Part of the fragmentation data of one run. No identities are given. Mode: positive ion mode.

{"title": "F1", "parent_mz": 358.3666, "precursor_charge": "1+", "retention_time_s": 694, "masses": [162.154,181.168,190.128,201.180,203.171,204.185,207.155,209.167,216.244,221.206,222.232,230.284,243.304,247.253,248.269,276.343,284.284,288.357,290.236,295.276,298.318,299.276,302.368,312.319,313.341,315.390,326.241,327.176,328.253,331.286,341.408,342.170,344.150,345.082,348.675,349.416], "heights": [112,87,99,171,82,79,117,251,137,144,213,86,118,182,243,83,118,80,116,75,230,435,135,519,217,107,267,413,140,125,1000,82,106,84,313,97]}

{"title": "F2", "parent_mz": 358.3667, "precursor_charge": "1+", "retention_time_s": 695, "masses": [106.106,161.191,162.177,175.174,181.115,189.163,190.187,193.177,202.213,204.244,208.183,209.060,215.240,216.199,221.245,222.281,230.246,235.254,236.296,243.263,244.265,247.306,248.223,261.292,262.283,276.336,290.287,295.354,297.347,299.193,302.330,312.302,313.254,322.389,326.324,327.275], "heights": [1000,228,179,156,138,219,246,175,331,155,186,254,154,214,213,287,250,125,269,204,305,233,328,191,531,391,159,138,115,309,116,625,294,416,228,464]}

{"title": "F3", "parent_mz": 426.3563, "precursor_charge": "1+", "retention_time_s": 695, "masses": [135.146,144.155,153.130,157.045,163.139,167.137,177.155,181.143,191.121,195.187,209.175,213.109,227.133,241.177,255.192,265.324,269.213,283.354,297.277,311.348,325.332,358.438,367.345,383.191,395.238,399.234,408.417], "heights": [48,44,49,103,69,60,68,55,56,54,55,42,64,89,184,468,238,293,216,241,76,153,1000,51,44,58,66]}

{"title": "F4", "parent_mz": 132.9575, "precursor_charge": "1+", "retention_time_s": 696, "masses": [86.122,87.065,88.985,101.026,105.094], "heights": [50,83,933,1000,333]}

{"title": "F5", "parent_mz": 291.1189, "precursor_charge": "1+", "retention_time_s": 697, "masses": [229.104,247.145,259.265,273.226], "heights": [42,107,100,1000]}

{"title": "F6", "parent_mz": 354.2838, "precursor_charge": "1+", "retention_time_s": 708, "masses": [103.143,175.106,337.219], "heights": [1000,862,246]}

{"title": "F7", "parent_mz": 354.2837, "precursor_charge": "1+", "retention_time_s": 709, "masses": [103.127,175.087,337.240], "heights": [1000,898,247]}

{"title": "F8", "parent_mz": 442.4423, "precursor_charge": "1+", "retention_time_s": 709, "masses": [424.799], "heights": [1000]}

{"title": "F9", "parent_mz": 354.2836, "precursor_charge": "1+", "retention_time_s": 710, "masses": [103.084,175.072,337.193], "heights": [1000,872,276]}

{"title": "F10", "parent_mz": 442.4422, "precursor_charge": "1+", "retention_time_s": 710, "masses": [355.429,384.455,424.759], "heights": [178,82,1000]}

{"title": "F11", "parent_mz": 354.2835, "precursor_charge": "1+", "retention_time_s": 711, "masses": [103.092,175.107,337.344], "heights": [1000,888,236]}

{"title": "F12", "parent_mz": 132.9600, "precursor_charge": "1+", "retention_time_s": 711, "masses": [87.088,87.980,88.962,101.025,105.126], "heights": [90,44,696,1000,107]}

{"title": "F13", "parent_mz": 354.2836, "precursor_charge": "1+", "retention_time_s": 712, "masses": [103.126,175.119,336.729,337.354], "heights": [1000,907,65,226]}

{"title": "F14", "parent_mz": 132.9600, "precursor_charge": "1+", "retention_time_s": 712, "masses": [87.057,88.950,90.013,101.009,105.110], "heights": [66,730,41,1000,136]}

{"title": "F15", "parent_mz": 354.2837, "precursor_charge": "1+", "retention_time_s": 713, "masses": [103.098,175.112,337.189], "heights": [1000,841,281]}

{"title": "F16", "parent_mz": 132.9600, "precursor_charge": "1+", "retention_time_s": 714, "masses": [87.056,88.957,100.998,105.142], "heights": [44,680,1000,125]}

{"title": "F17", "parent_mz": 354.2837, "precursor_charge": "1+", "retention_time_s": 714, "masses": [103.135,175.091,267.185,337.179], "heights": [1000,845,43,346]}

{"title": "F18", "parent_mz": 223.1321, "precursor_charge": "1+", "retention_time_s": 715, "masses": [121.146,135.087,137.160,149.076,153.048,163.136,165.175,166.154,167.101,168.053,177.109,178.192,179.085,181.109,190.956,192.045,193.040,195.128,205.118,207.041,209.025], "heights": [55,331,63,78,482,74,111,76,937,64,55,41,79,48,1000,71,344,73,186,529,148]}

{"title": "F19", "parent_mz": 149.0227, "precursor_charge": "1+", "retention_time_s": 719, "masses": [105.078,117.014,119.017,121.027,122.092,131.152,141.096], "heights": [41,1000,91,899,40,78,70]}

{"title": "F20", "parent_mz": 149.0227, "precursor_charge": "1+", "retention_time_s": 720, "masses": [107.136,116.988,119.122,121.075,131.056], "heights": [100,987,199,1000,84]}

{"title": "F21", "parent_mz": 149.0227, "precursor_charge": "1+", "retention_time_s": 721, "masses": [93.092,117.036,119.058,121.097,131.093], "heights": [103,1000,162,798,65]}

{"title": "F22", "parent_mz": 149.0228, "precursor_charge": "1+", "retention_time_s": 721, "masses": [84.944,117.007,118.919,121.114,122.100,132.163], "heights": [40,1000,151,652,78,46]}

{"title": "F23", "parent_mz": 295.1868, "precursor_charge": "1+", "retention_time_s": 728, "masses": [171.130,183.052,218.883,232.884,237.226,245.259,249.223,250.217,251.134,252.180,253.248,263.272,264.240,265.153,267.263,277.269,280.246], "heights": [48,496,43,1000,55,65,45,62,125,57,69,340,143,127,106,530,58]}

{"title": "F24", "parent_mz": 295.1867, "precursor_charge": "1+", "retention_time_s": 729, "masses": [183.043,199.127,218.858,221.163,223.167,225.209,232.899,237.223,238.291,249.274,251.114,252.243,259.314,263.280,265.198,266.989,277.268,280.259], "heights": [669,48,42,43,42,43,1000,41,63,99,136,87,49,343,93,109,498,67]}

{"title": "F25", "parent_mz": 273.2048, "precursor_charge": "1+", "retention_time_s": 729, "masses": [129.012,143.082,161.080,215.140,227.176,229.173,241.162], "heights": [57,706,1000,49,47,50,166]}

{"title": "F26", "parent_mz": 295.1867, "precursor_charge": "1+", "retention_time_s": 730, "masses": [183.028,232.899,235.123,249.156,250.998,252.141,259.013,263.301,264.230,265.138,267.273,277.283,279.301,281.270], "heights": [852,1000,41,58,73,69,55,313,45,121,79,477,49,55]}

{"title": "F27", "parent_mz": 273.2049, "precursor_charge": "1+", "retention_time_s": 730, "masses": [111.065,129.079,143.063,161.091,241.175], "heights": [46,73,701,1000,141]}

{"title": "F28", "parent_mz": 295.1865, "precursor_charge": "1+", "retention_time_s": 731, "masses": [171.206,183.109,232.893,233.974,238.286,251.011,252.318,258.769,263.327,265.241,267.305,286.762], "heights": [53,1000,819,62,61,96,83,42,268,84,101,47]}

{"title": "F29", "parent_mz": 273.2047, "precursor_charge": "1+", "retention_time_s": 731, "masses": [111.083,129.162,143.085,161.098,241.163], "heights": [48,82,831,1000,176]}

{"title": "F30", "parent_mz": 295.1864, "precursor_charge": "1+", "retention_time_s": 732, "masses": [183.069,185.232,213.227,218.922,232.964,233.980,237.280,238.233,249.129,250.211,251.057,252.272,253.321,263.266,264.269,265.208,266.302,267.252,277.295,280.330], "heights": [1000,42,43,56,863,84,67,132,94,45,99,86,70,219,121,148,75,98,396,82]}

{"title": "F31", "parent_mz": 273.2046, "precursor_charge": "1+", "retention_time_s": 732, "masses": [129.163,143.095,161.094,241.220], "heights": [61,630,1000,165]}

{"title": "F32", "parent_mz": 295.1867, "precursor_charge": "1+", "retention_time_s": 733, "masses": [183.087,218.989,232.877,233.995,238.205,245.293,249.191,250.234,251.154,263.244,264.232,265.181,267.224,277.341,280.264], "heights": [477,51,1000,73,46,51,51,42,113,168,80,108,66,277,41]}

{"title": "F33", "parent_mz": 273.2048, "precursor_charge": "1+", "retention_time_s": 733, "masses": [111.063,129.105,143.073,161.058,228.105,230.179,241.162], "heights": [44,51,768,1000,51,65,184]}

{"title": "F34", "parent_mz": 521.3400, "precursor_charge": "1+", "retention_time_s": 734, "masses": [502.510,503.368,504.250], "heights": [1000,899,52]}

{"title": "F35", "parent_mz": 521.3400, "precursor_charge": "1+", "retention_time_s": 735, "masses": [502.656,503.537,504.339], "heights": [1000,581,42]}

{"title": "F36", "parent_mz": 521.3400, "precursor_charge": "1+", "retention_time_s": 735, "masses": [502.596,503.427], "heights": [1000,852]}

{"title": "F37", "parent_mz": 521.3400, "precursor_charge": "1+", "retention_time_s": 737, "masses": [502.686,503.438], "heights": [1000,418]}

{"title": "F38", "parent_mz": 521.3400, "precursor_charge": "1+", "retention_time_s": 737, "masses": [502.459,503.151], "heights": [1000,900]}

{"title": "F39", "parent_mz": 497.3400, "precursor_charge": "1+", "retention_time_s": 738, "masses": [184.051,185.015,478.331,479.371], "heights": [1000,203,389,661]}

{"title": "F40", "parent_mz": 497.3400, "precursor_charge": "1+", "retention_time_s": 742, "masses": [479.502,480.289], "heights": [1000,44]}

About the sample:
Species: Homo sapiens
MS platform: LTQ Orbitrap Velos (Thermo Scientific)
Preparation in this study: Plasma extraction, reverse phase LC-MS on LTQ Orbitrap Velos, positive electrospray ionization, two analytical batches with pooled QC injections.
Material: maternal plasma
Data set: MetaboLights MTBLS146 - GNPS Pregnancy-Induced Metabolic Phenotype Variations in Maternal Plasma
